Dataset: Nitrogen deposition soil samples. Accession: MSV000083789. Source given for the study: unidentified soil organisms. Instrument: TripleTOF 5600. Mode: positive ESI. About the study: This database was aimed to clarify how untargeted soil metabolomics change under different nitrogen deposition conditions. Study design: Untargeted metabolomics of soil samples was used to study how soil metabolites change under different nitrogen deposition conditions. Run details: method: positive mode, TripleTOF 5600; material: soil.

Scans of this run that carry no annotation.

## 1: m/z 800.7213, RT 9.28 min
665.5912 100
701.6063 42
384.3269 32
401.3503 27
683.6047 23
666.5869 4
355.3057 4
666.6109 4
782.5474 3
765.5186 3
746.5849 3
367.2949 3
782.5940 3
764.5858 2
117.0738 2
683.6730 2
100.1107 2
765.5746 2
765.5469 1
765.6016 1
747.5838 1
395.3124 1

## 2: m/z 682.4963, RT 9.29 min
646.6288 100
382.3870 41
664.6407 28
284.2953 9
365.3597 8
381.3859 6
100.1129 5
364.3592 4
645.6259 3
628.6298 1
647.4751 1
101.1159 1

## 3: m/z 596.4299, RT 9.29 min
284.2957 100
285.2983 21
286.3020 15
310.3101 10
311.3114 10
312.3184 9
287.3034 6
313.3212 5
295.2906 2
275.2750 2
293.2809 2
268.3021 2
97.1011 2
81.0700 2
135.1183 1
276.2785 1
111.0801 1
88.0774 1
277.2744 1
294.2835 1
578.4562 1

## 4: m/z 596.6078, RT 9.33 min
286.3031 100
285.3004 80
312.3187 46
311.3160 45
284.2959 39
287.3043 37
313.3209 23
310.3131 14
294.2890 9
295.2919 9
277.2836 8
276.2780 5
596.6042 4
95.0853 3
296.2953 3
278.2935 3
293.2931 3
275.2722 3
83.0869 3
136.1209 3
81.0710 3
97.1013 2

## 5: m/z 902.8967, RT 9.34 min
310.3109 100
284.2947 52
593.5936 25
619.6156 17
293.2831 6
275.2723 3
593.4351 1
311.3178 1

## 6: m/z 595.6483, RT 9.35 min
285.2979 100
284.2945 57
311.3116 43
286.3016 37
312.3163 23
310.3087 10
294.2858 6
276.2752 4
295.2907 4
275.2750 3
277.2800 3
293.2824 3
97.1018 2
83.0864 2
135.1166 1
95.0866 1
81.0706 1
111.1172 1
149.1340 1
109.1021 1
123.1166 1
69.0714 1

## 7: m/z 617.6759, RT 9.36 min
333.2965 100
332.2906 37
334.2960 27
599.5333 27
275.2689 22
291.2722 21
310.3081 18
332.2782 13
583.4850 10
332.3091 9
599.4916 7
334.3105 7
581.4799 7
310.3238 7
308.2740 7
95.0852 4
333.3170 3
71.0877 3
109.0656 1

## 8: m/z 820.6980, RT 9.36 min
493.3899 100
310.3076 26
820.7009 12
511.3927 10
229.1422 9
339.2857 9
293.2948 6
767.5038 6
475.3908 5
785.6190 4
339.3061 4
121.1009 4
135.1174 4
155.1008 3
413.3534 3
229.1524 3
802.5005 3
767.5938 3
749.5205 3
511.3637 2
184.0766 2
407.3236 2

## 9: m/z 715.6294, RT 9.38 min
679.6104 100
715.6376 28
697.6147 27
398.3438 21
415.3694 19
384.3246 17
401.3567 15
661.5981 7
406.3394 6
405.3311 6
698.6096 5
384.3497 4
355.3032 4
369.3405 2
310.3171 2
131.0878 2
105.0732 2
122.0958 2
432.2147 2
384.3655 2
680.5579 2
680.6095 2

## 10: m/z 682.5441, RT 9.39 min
646.6327 100
382.3869 34
664.6438 31
665.5234 10
365.3600 8
381.3871 6
245.1873 5
310.3112 5
364.3537 4
100.1126 4
552.4395 4
421.3391 2
133.0653 2
86.0979 2
393.3449 2
147.0816 2
163.0769 2
664.5923 2
421.3568 2
645.6178 1
181.0852 1
439.3600 1

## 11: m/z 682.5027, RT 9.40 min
646.6302 100
664.6423 25
382.3877 24
665.5182 18
381.3836 16
245.1861 8
310.3120 6
421.3437 6
365.3600 6
552.4336 5
100.1128 4
364.3576 4
645.6304 4
86.0974 4
393.3468 3
133.0652 2
439.3535 2
373.1941 2
147.0808 1
637.5148 1
647.5002 1
163.0752 1

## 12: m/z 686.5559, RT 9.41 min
668.6108 100
387.3466 27
533.4161 24
339.2879 23
386.3391 17
402.3531 14
404.3729 13
385.3345 12
384.3253 11
493.3749 11
401.3536 10
633.5118 7
615.5002 7
310.2987 7
494.3558 6
651.5292 5
574.4206 5
269.1739 5
227.1275 4
403.3497 4
403.3751 4
386.3119 4

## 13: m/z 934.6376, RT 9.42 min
934.6446 100
749.4222 40
693.3642 27
527.2985 24
637.2980 22
675.3563 21
415.1762 20
471.2366 18
581.2386 15
619.2891 15
731.4023 13
805.4813 12
731.4289 11
639.4244 7
861.5385 7
805.5123 6
583.3621 6
563.2284 5
563.2523 3
843.5101 3
899.5619 2
843.5463 2

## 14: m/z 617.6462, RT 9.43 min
336.3294 100
599.5110 97
310.3145 52
339.2897 37
80.0524 35
308.2988 35
177.1173 26
599.4713 24
319.2886 18
133.0850 11
133.0997 11
81.0699 9

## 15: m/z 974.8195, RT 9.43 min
665.5118 100
245.1830 30
687.5035 19
421.3456 15
552.4501 12
552.4263 10
534.4050 7
438.3477 6
358.2711 6
903.6524 4
647.5259 4
233.1567 3
199.1808 3
427.3240 3
687.6066 3
637.5143 3
534.4545 3
86.0957 3
246.1781 2
974.8165 2
339.2858 2
687.4677 2

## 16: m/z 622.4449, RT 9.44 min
312.3184 100
311.3141 96
310.3108 51
313.3232 48
293.2862 13
294.2877 12
276.2754 11
295.2919 11
275.2747 11
277.2816 10
135.1148 5
97.1020 5
83.0868 5
111.1179 4
296.2973 4
95.0855 3
71.0872 3
109.1025 3
149.1334 3
163.0730 3
84.0912 3
255.2524 3

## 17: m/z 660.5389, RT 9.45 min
467.3729 100
507.3986 73
589.4782 40
313.2787 35
607.5057 16
643.4695 10
227.1274 10
607.4802 8
121.1004 8
625.5012 7
351.2305 7
351.2914 7
81.0716 7
295.2278 5
625.4712 5
269.1682 5
607.4934 5
201.1459 4
411.3529 4
91.0534 4
137.0969 3
106.0711 3

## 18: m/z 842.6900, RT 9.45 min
177.0554 100
533.3907 65
825.6528 15
789.6393 13
497.4493 8
771.5675 8
145.0280 7
806.6277 7
824.5148 5
789.5955 5
421.3360 5
415.3574 4
825.5879 3
807.5345 3
191.1423 3
750.5326 2
533.4850 1
452.3415 1
427.3077 1

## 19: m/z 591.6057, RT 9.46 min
310.3107 100
282.2794 82
265.2547 13
247.2435 13
293.2858 11
275.2777 11
97.1026 7
83.0880 6
135.1150 6
591.5975 6
111.1176 5
226.2131 5
109.1026 5
95.0871 5
121.1000 5
114.0929 4
163.1466 4
81.0709 4
123.1166 3
149.1321 3
191.1797 3
107.0862 3

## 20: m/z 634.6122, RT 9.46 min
310.3082 100
293.2866 23
121.1017 10
616.5154 9
616.4958 8
275.2747 8
324.3360 4
311.3073 4
135.1162 4
95.0845 4
97.1043 3
153.1274 3
139.1125 3
617.4594 3
149.1345 3
142.1221 3
265.2559 3
325.3033 2
137.1415 2
123.1186 2
237.2231 2
69.0728 2

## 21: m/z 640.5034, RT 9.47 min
310.3127 100
622.4638 28
605.4901 24
587.4610 21
587.4810 20
605.4597 17
622.5593 13
307.2631 11
293.2861 11
351.2603 10
95.0888 7
133.0687 7
640.5084 6
604.5347 6
312.3171 6
311.2622 6
295.2333 6
275.2803 6
121.0656 6
423.3668 5
219.1386 5
163.0774 4

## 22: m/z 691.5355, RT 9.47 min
245.1855 100
382.3048 98
381.3014 88
691.5411 86
86.0986 66
447.3506 40
358.2645 40
332.2914 38
419.3600 37
333.2903 33
578.4398 30
382.2848 18
673.5497 16
465.3718 14
447.3778 13
413.2590 13
605.4640 10
578.4701 10
135.1213 7
227.1794 6
199.1688 6
382.2756 4

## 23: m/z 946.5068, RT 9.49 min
540.2599 100
460.3339 51
540.2430 50
946.5065 42
703.3366 41
384.3272 32
703.3085 27
914.4745 27
412.3482 20
693.6133 17
572.2657 15
355.3032 14
401.3532 14
693.6654 12
131.0881 11
893.6420 11
875.6367 11
460.3067 11
729.6465 10
412.3713 8
914.4277 8
407.2946 7

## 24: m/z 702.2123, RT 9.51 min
666.6006 100
385.3296 32
402.3556 26
401.3521 21
684.6085 19
384.3275 14
355.0706 12
665.5963 10
371.1010 8
429.0896 6
341.0193 6
445.1186 4
281.0511 4
356.3031 4
266.9983 3
667.6168 3
223.0615 3
105.0704 2
355.2980 2
368.3044 2
131.0850 2
367.2986 2

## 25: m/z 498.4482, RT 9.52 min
415.1449 100
431.1781 55
463.4528 40
401.1324 31
481.3692 15
177.1136 8
462.4413 7
83.0881 6
287.2604 6
445.4468 5
416.1610 5
416.1820 5
133.0624 4
89.0637 4
481.3253 4
481.3532 4
463.3408 4
203.1281 4
431.2107 3
107.0854 3
111.1166 3
399.1121 2

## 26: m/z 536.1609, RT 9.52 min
281.0526 100
501.4382 22
326.9567 22
503.1171 17
483.4037 17
147.0637 15
415.0324 14
221.0874 12
265.0264 11
223.0597 8
415.0466 7
519.1291 5
519.1516 5
518.5017 5
107.0518 5
415.0654 5
149.0474 4
147.0778 4
326.9742 4
324.9785 4
536.1576 4
121.1044 4

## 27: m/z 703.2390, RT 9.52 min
667.6036 100
385.3312 26
402.3570 21
386.3340 20
403.3594 14
685.6123 13
384.3285 12
356.0724 12
666.6011 9
446.1203 6
372.1031 6
668.6091 6
341.0182 5
401.3620 5
297.0788 5
342.0216 5
355.0719 5
430.0897 4
387.3392 4
429.0850 4
105.0711 4
356.3004 3

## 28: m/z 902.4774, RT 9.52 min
540.2580 100
460.3291 48
902.4714 43
703.6233 42
687.3229 36
870.4483 26
870.4203 12
607.3994 12
443.2961 11
870.4916 11
670.3016 11
866.6454 9
572.2802 8
386.3292 7
315.1140 3
332.1307 3
719.3464 3
120.0797 3
159.0889 3
590.3934 3
331.2184 3
460.3706 3

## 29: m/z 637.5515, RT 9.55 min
619.4394 100
177.0555 61
619.6220 58
178.0580 45
637.5603 29
619.5325 24
145.0291 22
421.3775 18
381.3783 17
280.2570 16
619.4219 16
364.3559 15
200.1616 14
620.4386 12
619.5523 12
86.0969 12
179.0549 12
189.1227 11
100.1135 11
146.0322 10
95.0873 9
111.1187 9

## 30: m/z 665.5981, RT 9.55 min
647.6385 100
665.6008 68
384.3192 44
630.4807 33
381.3885 30
383.4009 25
401.3532 22
293.2122 16
366.3746 11
407.3636 11
435.3554 10
338.2753 10
231.1706 9
294.2206 9
647.5115 9
647.6873 8
86.0974 7
389.3577 7
364.3775 7
355.3079 7
353.2260 7
367.3033 6

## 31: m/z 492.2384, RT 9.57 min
492.2324 100
163.0763 70
133.0642 39
107.0495 33
105.0701 31
145.0664 31
415.1454 28
431.1757 24
207.1004 24
159.0813 18
325.1549 17
147.0812 16
457.2087 14
177.0914 13
189.0917 13
121.0662 12
401.1255 11
221.0883 11
277.1185 11
183.0829 10
251.1033 9
115.0569 8

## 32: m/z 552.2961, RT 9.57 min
163.0771 100
107.0505 38
147.0831 34
133.0640 33
145.0653 33
325.1400 26
91.0567 23
105.0719 21
279.1379 19
121.0667 16
251.1021 15
193.0911 13
223.1354 12
343.1613 12
309.1505 11
534.4379 11
534.4968 11
295.1302 11
277.1251 11
471.4248 10
239.1154 10
189.0958 9

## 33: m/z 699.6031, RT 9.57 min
681.5880 100
663.5784 81
401.3479 35
699.5952 33
384.3240 25
382.3138 17
399.3363 16
663.6317 8
417.3502 7
401.3790 6
365.2893 6
237.1603 5
171.1234 4
663.5444 4
145.0999 2
400.3312 2
382.2872 2

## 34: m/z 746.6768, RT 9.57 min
665.5967 100
701.6204 49
401.3501 36
384.3290 32
683.6064 24
693.6288 15
729.6564 12
412.3581 5
355.3018 4
693.5945 4
746.6772 3
429.3844 3
663.5166 3
711.6328 3
702.6223 2
666.6356 2
367.2989 2
105.0710 2
711.6104 2
711.6614 2
666.5799 2
117.0714 1

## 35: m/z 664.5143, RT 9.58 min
629.4647 100
293.2065 58
337.2803 26
367.2512 18
275.2021 16
664.5173 9
647.4829 8
629.5319 7
531.3973 5
611.5020 5
107.0856 4
630.4634 4
165.1252 3
147.1168 3
119.0866 3
105.0734 3
647.6321 3
647.6572 3
646.4572 3
646.4824 3
109.1010 2
99.0805 2

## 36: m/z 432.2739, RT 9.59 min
416.1554 100
432.2713 97
416.1344 79
415.3383 73
417.1555 53
415.3694 42
119.0841 37
60.0842 34
402.1336 31
79.0553 5

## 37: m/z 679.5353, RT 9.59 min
679.5267 100
661.6209 89
643.6088 66
643.6299 42
381.3834 34
644.5410 33
86.0982 33
435.3606 33
245.1847 31
643.5907 31
662.4769 27
644.4818 24
453.3811 22
566.4535 17
364.3532 13
339.2973 13
566.4290 12
407.3675 11
661.6589 9
177.0561 7
661.5883 7
100.1105 4

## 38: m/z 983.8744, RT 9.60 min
983.8730 100
665.5987 99
965.8518 48
401.3513 28
384.3286 27
947.8357 12
665.5526 11
683.5935 10
966.9031 7
947.8813 5
948.6360 3
683.6219 3
666.6113 3
666.5876 1

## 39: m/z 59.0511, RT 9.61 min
43.0210 100
42.0196 10
44.0280 7
42.0133 6
53.0037 4
41.0441 1

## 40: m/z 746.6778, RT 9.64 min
665.5951 100
701.6247 55
384.3260 52
401.3535 45
693.6306 17
683.5982 13
683.6225 8
729.6392 7
746.6754 6
355.3023 5
367.2915 5
666.6014 4
711.5182 3
729.6824 3
131.0887 3
429.3790 3
566.4845 2
105.0724 2
159.1178 2
353.2743 1
412.3548 1
728.5848 1

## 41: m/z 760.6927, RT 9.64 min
665.5938 100
384.3232 45
401.3526 30
683.6069 23
701.6216 22
701.5874 17
760.6848 12
666.6058 8
355.2982 5
681.5534 4
367.2988 4
724.6613 2
706.6081 2
689.5179 2
580.4943 2
397.3445 2
201.1710 1
701.5673 1
456.3426 1
215.1796 1
367.3263 1
353.2843 1

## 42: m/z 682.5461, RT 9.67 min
646.6310 100
664.6382 28
381.3878 26
382.3897 22
665.5188 14
645.6272 10
493.3918 7
364.3591 7
449.3705 6
100.1131 5
383.2451 4
217.1537 4
365.3592 4
421.3753 3
637.5334 3
566.4523 3
86.0965 1
548.4421 1
466.4053 1
647.5000 1
628.6262 1
213.1605 1

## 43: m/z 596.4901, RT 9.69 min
561.4479 100
311.2563 18
325.2395 13
281.0504 10
251.2030 10
298.3167 5
519.1284 5
95.0866 4
578.4915 4
578.5214 4
109.1008 3
167.1440 3
596.4845 3
121.1018 3
579.4564 3
237.2362 3
215.1732 3
81.0715 2
149.1355 2
578.4334 2
542.5050 2
133.1034 2

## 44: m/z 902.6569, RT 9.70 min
902.6505 100
267.1942 28
157.1214 20
125.0950 16
427.2953 15
299.2208 15
885.6245 15
143.1057 13
441.3206 13
583.4132 11
583.4371 11
849.5793 11
285.2044 10
97.1011 8
867.6301 8
885.5939 7
743.5392 6
587.3884 5
445.3324 5
427.3291 4
601.4311 3
201.1277 2

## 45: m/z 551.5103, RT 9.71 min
270.2420 100
533.4908 84
163.0718 47
105.0675 37
193.1018 34
181.0840 33
296.2599 31
129.0704 28
203.1036 26
133.0620 21
125.0559 20
498.4258 14
297.2453 10
95.0846 9
145.0632 7
119.0503 7
107.0449 6

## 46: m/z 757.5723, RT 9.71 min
722.5467 100
721.6692 61
721.5190 61
704.5345 58
721.5652 42
739.5749 34
757.5698 23
704.5853 22
740.4729 17
740.5816 17
429.3974 13
755.1920 11
281.0541 10
551.6329 10
551.6047 5

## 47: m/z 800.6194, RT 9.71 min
665.5919 100
765.5364 60
765.5951 60
683.6096 57
461.3274 31
184.0764 28
665.5731 25
384.3237 21
461.3167 21
401.3569 19
401.3745 19
701.6087 19
783.6504 14
782.5200 14
782.5476 14
757.5771 13
729.5358 13
721.5652 13
665.6251 13
461.3074 10
747.5165 7
401.3376 5

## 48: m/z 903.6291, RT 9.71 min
886.6428 100
868.6206 77
267.1941 75
143.1062 70
885.6290 65
868.7061 51
442.3295 50
125.0948 49
868.5814 48
268.1978 45
157.1220 41
300.2261 38
299.2200 30
886.5876 26
885.6890 26
744.5055 24
97.1019 24
286.2076 18
429.3755 18
158.1363 16
591.4158 16
584.4566 16

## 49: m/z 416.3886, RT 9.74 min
332.2912 100
416.3825 30
374.3350 28
94.0646 25
43.0556 2

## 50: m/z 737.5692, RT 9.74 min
702.5643 100
719.4879 76
737.5643 72
701.5202 30
105.0674 29
548.4960 18
425.3446 8
231.1828 6
201.1637 5
153.0937 5

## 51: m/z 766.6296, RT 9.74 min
577.5346 100
766.6351 99
423.3666 62
731.5731 61
748.6082 52
731.4906 51
731.5365 41
731.6091 41
666.6340 39
577.4886 36
748.4903 31
247.2058 18
243.1696 18
131.0839 17
425.3606 16
411.3267 15
95.0877 15
89.0574 7
88.1122 7
205.1235 5
185.1354 5

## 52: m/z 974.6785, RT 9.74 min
859.6705 100
939.6930 77
877.6573 61
755.6653 59
877.7014 58
711.5676 53
347.2594 40
239.1594 37
425.3768 33
903.6581 32
903.6272 32
755.5650 30
423.3980 30
399.2676 25
557.4095 21
557.4338 21
749.5591 20
273.2218 18
381.2644 18
143.1104 17
525.4673 16
329.2492 16

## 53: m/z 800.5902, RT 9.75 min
800.5795 100
461.3239 52
733.5245 26
704.6214 14
701.6260 12
715.4932 10
704.6555 10
379.2880 9
715.5258 9
401.3604 8
782.5802 7
184.0733 7
665.6039 6
386.3238 6
665.5809 5
443.3068 5
783.5514 5
765.5480 5
754.5748 5
479.3295 5
747.5763 4
715.5791 4

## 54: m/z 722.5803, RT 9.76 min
705.5445 100
338.3374 64
231.1728 45
592.4753 41
705.4778 36
704.5458 29
704.5908 29
475.3946 25
421.3712 25
86.0967 21
669.5955 21
451.3186 11
705.5865 11
696.5866 11
293.2130 9
447.3979 9
447.4170 9
231.1635 8
199.1883 8
704.6414 7
677.5554 7
606.5059 7

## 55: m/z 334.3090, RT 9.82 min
83.0882 100
73.0303 94
93.0691 79
100.1146 41

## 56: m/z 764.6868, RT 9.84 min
427.3590 100
312.3237 47
338.3443 20
747.5816 6
307.2249 6
423.3723 5
729.5473 4
245.1922 4
321.3108 4
719.5883 4
303.3139 3
409.3345 3
729.6102 3
711.4894 3
585.4683 3
163.1460 3
427.2958 3
426.0063 3
335.2633 2
719.5588 2
275.2733 2
471.2635 2

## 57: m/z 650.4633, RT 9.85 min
313.3288 100
312.3273 93
338.3421 68
339.3456 65
237.1839 14
615.4188 13
351.2921 12
303.3055 10
321.3144 9
322.3208 8
304.3113 7
615.4783 6
597.4219 5
135.1180 4
177.1640 3
83.0870 3
111.1162 3
97.1025 3
338.2903 3
123.1181 3
597.3918 3
337.2705 3

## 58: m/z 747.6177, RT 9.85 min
666.5997 100
702.6168 46
402.3547 29
385.3304 26
684.6192 22
384.3245 22
665.6007 13
401.3414 10
730.6465 9
694.5982 9
729.6003 7
694.6378 7
368.2980 4
401.3623 4
312.3317 4
436.3751 4
356.2987 3
421.3755 3
467.3222 3
683.6019 2
300.2241 2
131.0820 2

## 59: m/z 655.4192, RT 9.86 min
655.4158 100
312.3242 34
391.2839 25
637.3947 19
619.3803 10
619.4112 9
310.2455 4
637.4650 4
312.3469 4
637.5595 3
145.0691 2
133.0647 2
373.2713 2
107.0507 2
638.4960 1
109.1020 1

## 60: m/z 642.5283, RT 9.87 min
507.4062 100
313.2732 43
467.3761 35
277.2158 28
642.5317 22
589.4957 21
467.3583 20
607.4708 17
105.0700 12
411.3464 12
227.1305 11
607.5177 10
259.1934 9
195.1407 8
161.1316 8
411.3651 7
607.4911 7
269.1741 7
589.4754 7
589.4626 7
95.0899 6
229.1334 5

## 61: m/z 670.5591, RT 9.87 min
653.4532 100
635.4978 78
617.5122 58
119.0849 53
652.5256 51
653.4144 51
670.5574 39
634.5782 38
635.5428 30
599.5309 29
535.4288 15
393.2788 13
385.3023 13
534.4341 12
521.4464 11
339.2933 9
653.5110 9
135.1188 8
535.4027 8
157.1027 6
111.1175 5
83.0877 5

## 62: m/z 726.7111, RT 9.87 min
645.6307 100
681.6487 62
663.6370 44
415.3578 28
381.3865 27
312.3245 25
708.5359 21
708.5969 18
546.4866 14
364.3586 13
691.5204 12
690.6182 12
691.5650 11
709.5707 10
663.5977 9
100.1136 6
397.3297 6
708.6364 5
690.5847 5
217.1970 4
691.6115 4
673.6217 4

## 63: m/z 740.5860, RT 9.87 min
740.5919 100
681.6546 48
645.6240 42
663.6461 18
381.3821 16
722.6021 6
429.3713 6
726.5991 6
687.5612 5
704.5102 5
381.4215 4
645.5954 4
100.1116 3
542.4511 3
453.3404 3
723.5261 3
705.6008 3
704.6321 3
705.5780 3
364.3621 3
449.3749 2
435.4096 2
